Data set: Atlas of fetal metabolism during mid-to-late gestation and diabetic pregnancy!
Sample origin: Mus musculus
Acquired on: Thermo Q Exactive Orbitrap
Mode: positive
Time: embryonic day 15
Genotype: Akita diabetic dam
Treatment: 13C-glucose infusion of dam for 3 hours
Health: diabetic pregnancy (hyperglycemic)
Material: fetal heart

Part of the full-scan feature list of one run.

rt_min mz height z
5.09 492.2193 1.4e4 -
5.14 243.0529 1.6e5 -
5.14 409.1866 1.4e5 1
5.14 280.1388 1.4e5 1
5.14 118.1029 1.3e5 -
5.14 146.0600 1.1e5 -
5.14 223.1287 8.1e4 -
5.14 563.5508 7.9e4 -
5.14 144.0807 6.0e4 -
5.14 296.2581 5.6e4 -
5.14 249.0607 5.6e4 -
5.14 116.1073 5.5e4 -
5.14 106.0502 4.3e4 -
5.14 173.1284 4.0e4 -
5.14 302.1207 3.7e4 -
5.14 431.3297 3.6e4 -
5.14 263.2365 3.4e4 -
5.14 298.2738 3.3e4 -
5.14 170.0600 3.1e4 -
5.14 212.1358 3.0e4 -
5.14 765.2267 2.8e4 -
5.14 134.1007 2.6e4 -
5.14 170.0423 2.4e4 -
5.14 206.0946 2.3e4 -
5.14 251.1235 2.2e4 -
5.14 205.0188 2.0e4 -
5.14 192.0242 1.8e4 -
5.14 256.0588 1.7e4 -
5.14 495.1876 1.5e4 -
5.14 336.1923 1.5e4 -
5.14 117.0661 1.1e4 -
5.19 150.0388 1.3e5 -
5.19 119.0163 8.0e4 -
5.19 136.0427 6.0e4 -
5.19 141.0294 4.9e4 -
5.19 159.0916 4.4e4 -
5.19 227.0636 4.0e4 -
5.19 375.2022 3.7e4 -
5.19 118.0657 3.4e4 -
5.19 308.1600 2.9e4 -
